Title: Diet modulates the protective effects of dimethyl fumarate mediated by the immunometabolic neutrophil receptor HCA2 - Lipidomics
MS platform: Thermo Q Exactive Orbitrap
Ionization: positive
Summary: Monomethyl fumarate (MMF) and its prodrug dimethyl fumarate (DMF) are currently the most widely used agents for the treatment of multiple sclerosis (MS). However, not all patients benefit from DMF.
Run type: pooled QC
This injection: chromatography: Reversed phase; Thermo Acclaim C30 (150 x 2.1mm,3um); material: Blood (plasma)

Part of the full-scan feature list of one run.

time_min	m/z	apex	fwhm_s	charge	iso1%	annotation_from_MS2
1.19	848.506	1.5e7	9	2	75
1.21	738.442	4.5e7	9	2	74
1.21	716.429	4.4e7	6	-	-
1.21	782.467	4.0e7	9	2	61
1.21	760.455	3.6e7	9	2	85
1.21	826.494	1.8e7	9	2	75
1.21	650.892	1.5e7	7	-	-
1.21	805.483	1.2e7	9	-	-
1.21	773.953	1.1e7	10	-	-
1.21	751.941	1.0e7	6	2	90
1.24	762.934	1.4e7	12	2	79
1.24	696.895	1.3e7	12	2	69
1.24	748.907	1.2e7	12	2	68
1.24	740.921	1.2e7	12	2	89
1.24	770.920	1.1e7	15	2	74
1.24	784.946	1.1e7	12	2	94
1.24	806.959	1.0e7	12	2	64
1.24	704.881	9.8e6	15	2	75
1.26	751.385	7.1e7	10	2	59
1.26	773.397	6.2e7	10	2	72
1.26	729.372	6.1e7	10	2	65
1.26	817.424	5.6e7	10	2	72
1.26	795.411	5.5e7	10	2	95
1.26	839.436	5.0e7	8	2	75
1.26	721.385	5.0e7	10	2	65
1.26	765.411	4.6e7	10	2	67
1.26	787.424	4.4e7	10	2	86
1.26	707.359	4.2e7	10	2	74
1.26	861.450	4.1e7	10	2	96
1.26	743.398	4.0e7	10	2	85
1.26	685.346	3.8e7	10	2	67
1.26	883.462	3.7e7	8	2	63
1.26	699.372	3.3e7	10	2	80
1.26	803.397	3.2e7	8	2	75
1.26	677.359	3.1e7	10	2	59
1.26	809.436	3.1e7	10	2	79
1.26	825.411	3.0e7	8	2	80
1.26	831.450	2.8e7	10	2	78
1.26	781.384	2.7e7	10	2	66
1.26	663.333	2.7e7	10	2	55
1.26	655.347	2.5e7	10	2	57
1.26	853.462	2.5e7	10	2	89
1.26	847.423	2.3e7	8	2	88
1.26	737.359	2.2e7	10	2	84
1.26	905.476	2.2e7	10	2	91
1.26	875.475	2.0e7	10	2	97
1.26	869.436	1.9e7	9	2	84
1.26	927.489	1.8e7	8	2	93
1.26	633.333	1.7e7	10	2	60
1.26	891.449	1.6e7	10	2	62
1.26	641.320	1.6e7	10	2	77
1.26	693.333	1.4e7	6	2	54
1.26	913.463	1.2e7	8	2	106
1.26	949.502	1.2e7	8	2	91
1.26	718.907	1.2e7	12	2	78
1.26	726.895	1.1e7	12	2	67
1.26	671.320	1.0e7	10	-	-
1.26	619.307	9.8e6	8	-	-
1.26	792.932	9.8e6	10	2	77
1.30	759.371	2.8e7	10	2	72
1.30	715.346	1.9e7	10	2	82
1.30	897.488	1.5e7	12	2	90
1.30	1303.676	1.3e7	8	1	59
1.30	1347.703	1.2e7	8	1	71
1.30	611.320	1.2e7	10	2	41
1.30	1391.731	9.5e6	10	1	62
1.30	1435.754	9.5e6	8	1	80
1.30	828.972	9.2e6	12	-	-
1.38	542.332	1.0e7	11	-	-
1.69	279.114	4.3e7	10	1	14
1.79	440.274	1.6e7	10	1	22	C20H43NO7P+
2.29	468.306	6.3e7	12	1	25	LPC 14:0, C22H46NO7P [M+H]+
2.29	518.321	2.8e7	13	1	26	LPC 18:3, C26H48NO7P [M+H]+
2.40	590.318	1.5e7	12	1	36
2.40	516.303	1.0e7	12	1	28
2.43	568.336	1.9e8	11	1	35	LPC 22:6, C30H50NO7P [M+H]+
2.43	494.321	1.1e8	14	1	28
2.47	1013.650	1.1e7	15	1	61
2.52	566.318	2.5e7	17	1	29
2.52	1109.647	2.1e7	12	1	59
2.52	1111.663	1.6e7	12	1	58
2.52	1037.649	1.1e7	12	1	55
2.56	544.336	6.1e8	15	1	30
2.56	1087.665	6.2e7	13	1	60
2.56	1085.648	3.5e7	15	1	60
2.56	526.325	1.4e7	13	1	29
2.60	1063.666	1.4e8	13	1	55
2.64	520.337	1.4e9	14	1	28	LPC 18:2, C26H50NO7P [M+H]+
2.64	1039.666	2.4e8	12	1	56
2.64	502.326	3.2e7	14	1	27
2.68	1061.648	5.7e7	14	1	59
2.68	482.321	1.2e7	14	-	-
2.68	1580.976	1.0e7	12	1	84
2.72	542.318	4.0e7	17	1	31
2.76	455.269	7.8e7	8	1	29
2.76	483.245	1.2e7	15	1	26
2.85	1037.647	1.1e7	8	1	56
2.93	546.351	1.2e8	13	1	32
2.93	570.351	7.5e7	13	1	35
2.93	568.333	1.6e7	14	1	31
2.93	592.333	9.8e6	13	1	27
2.98	518.318	5.5e7	21	1	28
3.02	459.245	1.1e7	24	1	29
3.11	496.336	1.6e9	16	1	27	C24H51NO7P+
3.11	991.666	3.7e8	11	1	52
3.11	1013.648	6.8e7	14	1	53
3.11	478.326	5.0e7	14	1	31
3.11	1508.977	2.1e7	11	1	83
3.20	1017.681	1.1e8	15	1	51
3.20	1024.725	3.5e7	12	1	62
3.20	1039.663	3.4e7	15	1	61
3.25	529.395	2.2e8	14	1	28
3.25	1043.696	9.6e7	14	1	54	C52H105N2O14P2+
3.25	1050.740	4.7e7	12	1	53
3.25	504.341	2.0e7	14	1	30
3.25	528.389	1.4e7	12	-	-
3.31	522.352	8.3e8	14	1	30
3.31	1065.678	4.6e7	12	1	56
3.31	1072.722	1.6e7	14	1	54
3.36	544.333	4.9e7	15	1	29	LPC 18:1, C26H52NO7P [M+Na]+
3.36	485.260	1.3e7	15	1	29
3.45	659.764	1.1e7	16	3	115
3.45	936.603	1.0e7	19	2	92
3.45	674.439	9.5e6	16	3	122
3.49	548.367	2.8e7	17	1	31
3.49	914.590	1.3e7	17	2	93
3.49	630.413	1.1e7	19	3	113
3.49	645.088	1.1e7	19	3	104
3.49	615.738	1.0e7	17	3	100
3.54	870.564	2.4e7	17	2	91
3.54	892.577	1.7e7	19	2	100
3.58	848.551	2.5e7	17	2	81
3.58	826.538	2.3e7	16	2	88
3.58	482.357	2.1e7	11	1	25
3.58	804.525	1.6e7	14	2	83
3.63	510.352	3.5e7	14	1	27
3.63	782.512	9.6e6	16	2	89
3.68	616.172	2.2e7	18	1	39
3.95	1137.698	9.7e6	15	1	55
3.99	524.368	1.8e9	11	1	29
3.99	1047.729	3.2e8	9	1	60	C52H109N2O14P2+
3.99	1069.710	1.3e8	11	1	61	C52H108N2NaO14P2+
3.99	506.357	4.0e7	11	1	29	C26H53NO6P+
3.99	1593.071	2.9e7	9	1	97
3.99	1331.391	1.6e7	9	2	137
3.99	1070.212	1.6e7	9	1	34
4.05	524.409	1.1e7	13	1	32
4.08	546.350	1.1e8	23	1	31	LPC 18:0, C26H54NO7P [M+Na]+
4.08	550.383	3.6e7	12	1	32	C28H57NO7P+
4.08	487.276	2.5e7	19	1	26
4.38	538.385	1.7e7	11	1	30	LPC 19:0, C27H56NO7P [M+H]+
4.81	552.401	1.6e7	12	1	32	LPC 20:0, C28H58NO7P [M+H]+
5.77	650.475	1.5e7	11	1	37	C34H69NO8P+
5.77	669.494	9.5e6	11	1	38
6.92	675.543	3.2e7	13	1	41	SM 32:1;O2, C37H75N2O6P [M+H]+
6.92	778.537	1.4e7	12	1	48	C44H76NO8P [M+H]+
6.92	697.525	1.1e7	11	1	42	C37H75N2NaO6P+
7.04	1372.793	9.7e6	10	1	75
7.04	700.487	9.5e6	12	1	39	C36H72NNaO8P+
7.06	678.505	4.7e7	15	1	41	C36H72NO8P [M+H]+
7.06	854.567	3.1e7	12	1	55	PC 42:10, C50H80NO8P [M+H]+
7.11	804.552	3.5e7	18	1	50	C46H79NO8P+
7.15	701.558	5.9e7	13	1	44	C39H77N2O6P [M+H]+
7.15	723.539	1.9e7	13	1	44	C39H77N2NaO6P+
7.19	704.521	2.8e7	14	1	42	C38H74NO8P [M+H]+
7.25	754.537	5.2e7	15	1	46
7.25	776.518	9.2e6	15	1	47
7.40	830.567	1.3e8	13	1	54
7.40	780.552	1.1e8	18	1	47	C44H78NO8P [M+H]+
7.40	852.549	2.3e7	13	1	54
7.40	802.533	1.9e7	16	1	45
7.40	608.463	1.2e7	13	1	34	LPC 24:0, C32H66NO7P [M+H]+
7.48	730.537	1.4e8	16	1	44	C40H77NO8P+
7.48	752.518	2.4e7	16	1	45	C40H76NO8P [M+Na]+
7.59	805.555	9.6e6	15	-	-
7.63	778.534	4.2e7	18	1	47	C42H78NNaO8P+
7.63	689.558	3.2e7	13	1	44
7.63	711.540	1.1e7	13	1	38
7.67	756.552	2.6e8	21	1	47
7.73	806.567	5.0e8	14	1	52	PC 38:6, C46H80NO8P [M+H]+
7.73	828.548	6.9e7	16	1	50	C46H80NO8P [M+Na]+
7.73	896.536	9.8e6	16	1	56
7.86	599.502	4.2e7	10	1	42
7.86	876.557	1.9e7	10	1	53
7.95	782.568	7.7e8	14	1	49
7.95	1564.126	1.4e7	11	1	92
7.95	1586.109	1.4e7	11	1	102
7.95	872.536	1.1e7	17	1	50
8.00	804.549	9.9e7	17	1	50
8.00	856.583	3.4e7	14	1	56	C50H83NO8P+
8.00	625.517	2.0e7	14	1	42	C41H69O4+
8.05	768.553	2.2e7	14	1	45
8.05	575.502	1.3e7	15	1	40	C37H68O5 [M+H-H2O]+
8.20	794.568	1.1e7	19	1	49	C45H80NO8P [M+H]+
8.27	756.553	1.9e8	17	1	46
8.27	744.553	6.2e7	13	1	45
8.27	1194.816	4.3e7	13	1	81
8.27	778.535	2.9e7	14	1	46	C42H78NO8P [M+Na]+
8.42	806.568	2.7e9	15	1	50	C46H81NO8P+
8.42	703.573	6.2e8	15	1	45
8.42	1612.127	1.7e8	15	1	102
8.42	828.548	1.0e8	21	1	49
8.42	1509.132	6.0e7	15	1	97
8.42	1634.108	4.0e7	15	1	114
8.42	725.555	3.4e7	19	1	42
8.42	770.568	2.7e7	19	1	50	C43H81NO8P+
8.42	1531.114	2.1e7	15	1	113
8.42	1562.110	1.0e7	12	1	99
8.52	1638.141	3.3e7	16	1	100
8.52	1660.123	1.1e7	15	1	117
8.58	832.582	5.1e8	15	1	53	PC 40:7, C48H82NO8P [M+H]+
8.58	706.536	1.4e8	19	1	44	C38H77NO8P+
8.58	599.502	1.1e7	22	1	42
8.58	1544.205	9.6e6	10	1	95
8.63	738.645	3.3e8	13	1	45
8.63	760.627	4.4e7	13	1	48
8.63	854.564	3.2e7	16	1	59
8.63	737.639	1.4e7	13	-	-
8.68	754.534	4.1e7	12	1	42
8.68	792.588	2.3e7	12	1	50	PC O-38:6, C46H82NO7P [M+H]+
8.74	732.553	6.7e8	13	1	45
8.74	729.589	1.9e7	16	1	44	SM 36:2;O2, C41H81N2O6P [M+H]+
8.74	1537.098	1.6e7	10	1	71
8.78	804.548	9.1e7	20	1	49
8.78	1514.112	7.1e7	13	1	90
8.78	1586.108	3.5e7	17	1	127
8.78	858.598	1.3e7	23	1	55	C50H84NO8P [M+H]+
8.78	764.521	1.2e7	13	1	64
8.78	1586.610	1.2e7	23	1	65
8.85	782.568	4.8e9	17	1	49
8.85	1564.128	5.5e8	14	1	96
8.85	1524.119	2.6e7	11	1	90
8.85	2368.670	2.3e7	14	1	79
8.85	2369.176	1.6e7	14	1	71
8.85	1977.892	1.2e7	14	1	76
8.85	1977.391	1.2e7	10	1	111
8.85	1966.900	1.1e7	14	1	61
8.85	2347.690	1.1e7	11	-	-
8.85	1546.087	1.0e7	14	1	101
8.85	1955.907	9.6e6	17	-	-
8.91	1590.142	1.5e8	14	1	99
8.91	570.545	5.1e7	17	1	37
8.97	808.582	1.5e9	13	1	52
8.97	1616.157	5.1e7	13	1	88
8.97	830.564	3.8e7	13	1	49
8.97	1612.125	1.7e7	10	1	112
9.02	1567.143	1.6e8	27	-	-
9.02	805.619	1.4e7	14	-	-
9.02	2321.177	1.1e7	24	2	151
9.07	758.568	7.1e9	21	1	47	C42H81NO8P+
9.07	1540.125	1.7e8	17	1	93
9.07	2273.688	1.7e7	10	1	183
9.07	1527.116	9.2e6	21	2	196
9.14	1516.129	1.4e9	17	1	93
9.14	1538.108	5.8e7	18	1	111
9.14	2296.671	5.5e7	14	1	81
9.14	758.640	4.7e7	21	1	44
9.14	2297.175	3.8e7	14	1	52
9.14	758.626	3.7e7	17	1	44
9.14	1538.611	3.0e7	14	2	215
9.14	1543.588	2.9e7	14	1	75
9.14	2295.670	2.0e7	14	-	-
9.14	1159.330	1.6e7	18	2	117
9.14	1916.890	1.4e7	14	2	191
9.14	1540.622	1.2e7	18	1	69
9.19	1542.142	4.3e8	15	1	94
9.19	780.549	1.6e8	21	1	47	C42H80NO8P [M+Na]+
9.19	1551.114	1.4e7	18	2	216
9.19	1929.891	1.4e7	18	2	175
9.19	790.570	1.3e7	18	1	50	C46H81NO7P+
9.19	1172.335	1.2e7	18	2	142
9.19	1942.899	1.1e7	21	2	152
9.25	784.583	2.3e9	17	1	50	C44H82NO8P [M+H]+
9.25	1568.155	1.2e8	24	1	87
9.25	740.522	2.4e7	11	1	39
9.25	1564.626	2.2e7	14	2	213
9.25	1956.915	1.2e7	14	1	46
9.25	1956.414	1.1e7	14	1	85
9.25	1498.082	1.1e7	14	1	87
9.31	806.565	8.9e7	21	1	50
9.31	577.518	1.1e7	14	1	32	C37H69O4+
9.37	820.583	3.0e7	14	1	51	C47H83NO8P+
9.37	766.537	1.7e7	14	1	43	C43H77NO8P+
9.42	720.554	9.8e6	17	1	44	C39H79NO8P+
9.48	775.594	7.4e7	17	1	44
9.48	1528.200	2.0e7	10	1	81
9.48	1559.171	1.3e7	10	1	116
9.48	1583.169	1.1e7	10	1	97
9.53	753.613	2.1e9	18	1	45
9.53	752.607	1.3e8	18	-	-
9.53	1506.217	1.3e8	14	1	89
9.53	792.588	4.7e7	18	1	42
9.53	1511.172	3.8e7	14	1	94
9.53	830.565	2.3e7	32	1	60
9.53	1505.211	1.6e7	11	-	-
9.53	716.521	1.0e7	14	1	52	C39H75NO8P+
9.59	808.583	1.2e9	18	1	51
9.59	627.534	2.3e8	17	1	47
9.59	1537.188	1.2e8	14	1	93
9.59	1561.188	1.2e8	14	1	96
9.59	904.589	1.0e8	17	1	52
9.59	1592.159	7.9e7	14	1	97
9.59	1569.162	4.4e7	17	1	49
9.59	1616.159	3.8e7	14	1	99
9.59	887.562	3.6e7	17	1	52
9.59	1640.166	3.1e7	14	1	91
9.59	1671.138	1.8e7	17	1	104
9.59	1695.137	1.6e7	12	1	117
9.59	1791.144	1.3e7	12	1	106
9.59	1774.116	1.3e7	12	1	106
9.66	746.569	6.2e7	21	1	49	C41H80NO8P [M+H]+
9.66	818.603	3.0e7	14	1	49
9.66	1587.203	1.4e7	14	1	83
9.66	909.545	1.2e7	18	1	57
9.66	748.527	9.8e6	14	1	46
9.72	834.599	2.3e8	22	1	53	C48H84NO8P [M+H]+
9.72	766.574	8.1e7	18	1	48	C44H81NO7P+
9.77	856.582	1.5e7	18	1	54
9.83	796.584	1.3e8	17	1	51	C45H83NO8P+
9.89	807.636	4.1e7	17	1	46
9.89	603.534	3.0e7	14	1	45
9.89	818.566	1.5e7	17	1	46	C45H82NNaO8P+
9.89	822.599	1.2e7	19	1	51	C47H85NO8P+
9.89	880.591	1.1e7	14	1	49
9.95	711.566	1.2e7	16	1	36
10.00	663.454	5.6e8	12	1	46
10.00	1342.928	2.1e8	12	1	91
10.00	607.391	9.8e7	12	1	42
10.00	1347.882	8.5e7	12	1	92
10.00	680.480	8.0e7	12	1	49
10.00	685.435	7.4e7	12	1	45
10.00	551.328	3.0e7	12	1	39
10.00	708.511	3.0e7	12	1	44
10.00	1370.957	1.8e7	12	1	93
10.00	1325.901	1.7e7	12	1	91
10.00	495.266	1.7e7	12	1	31
10.00	723.510	1.2e7	12	-	-
10.10	768.591	2.0e8	17	1	47	C44H83NO7P+
10.10	790.572	2.9e7	17	1	50
10.10	742.575	2.4e7	20	1	45
10.14	772.586	2.2e8	20	1	50	C43H82NO8P [M+H]+
10.14	794.605	1.7e8	18	1	51	C46H84NO7P [M+H]+
10.14	794.568	3.0e7	17	1	47	C43H82NNaO8P+
10.14	816.587	2.5e7	18	1	55
10.14	798.599	2.3e7	23	1	49	C45H85NO8P+
10.14	724.528	1.1e7	14	-	-	C41H75NO7P+
10.21	806.567	8.1e7	17	1	48
10.21	832.583	2.8e7	20	1	52	C46H84NO8P [M+Na]+
10.28	784.585	5.8e8	17	1	49
10.33	856.581	9.3e7	17	1	55
10.33	1668.191	3.6e7	10	1	103
10.33	1618.175	2.4e7	14	1	95
10.33	860.615	2.2e7	14	1	52
10.33	1644.192	1.3e7	14	1	91
10.33	1640.159	9.7e6	14	1	120
10.38	834.600	1.2e9	17	1	53	C48H84NO8P [M+H]+
10.38	731.606	7.0e7	17	1	44	SM 36:1;O2, C41H83N2O6P [M+H]+
10.38	744.590	5.5e7	17	1	47
10.38	1590.141	9.3e6	17	1	117
10.45	734.569	4.6e8	14	1	45
10.45	756.551	2.7e7	17	1	40
10.45	771.608	1.2e7	18	-	-
10.45	1616.158	1.2e7	14	1	98
10.45	820.620	9.2e6	17	1	53	PC O-40:6, C48H86NO7P [M+H]+
10.50	1594.176	4.0e7	15	1	97
10.50	1494.145	3.7e7	15	1	90
10.50	627.534	1.7e7	18	1	45
10.56	1520.162	4.7e8	17	1	95
10.56	760.513	3.1e7	21	1	44
10.56	760.527	1.7e7	21	1	50
10.56	2280.738	1.2e7	11	1	68
10.56	760.493	1.1e7	17	-	-
10.56	822.598	9.6e6	17	1	54
10.63	760.585	4.4e9	21	1	47	C42H82NO8P [M+H]+
10.63	782.565	1.1e8	25	1	45	C42H82NNaO8P+
10.63	1542.142	6.2e7	17	1	108
10.63	1542.645	2.0e7	13	1	56
10.63	1922.432	2.0e7	13	2	115
10.63	2302.220	1.6e7	13	2	206
10.63	2301.720	1.5e7	13	-	-
10.63	2304.730	1.2e7	13	1	45
10.63	2315.729	1.2e7	13	1	67
10.63	1162.356	1.1e7	17	2	133
10.63	1911.943	1.0e7	13	-	-
10.68	1546.175	8.7e7	17	1	97
10.68	1568.156	2.0e7	14	1	101
10.73	1592.158	2.0e7	21	1	105
10.73	684.203	1.7e7	10	1	60
10.79	1570.176	1.3e8	14	1	95
10.79	2415.765	9.4e6	11	1	94
10.85	810.600	4.6e9	18	1	51	C46H84NO8P [M+H]+
10.85	1620.193	4.0e8	14	1	99
10.85	836.614	6.8e7	23	1	54
10.85	2452.265	1.2e7	10	2	204
10.85	2428.262	1.1e7	14	-	-
10.85	2440.766	9.9e6	10	1	115
10.85	2441.272	9.5e6	10	1	104
10.85	2035.974	9.4e6	14	2	155
10.91	1642.174	4.9e7	18	1	118
10.91	1642.675	1.5e7	14	1	80
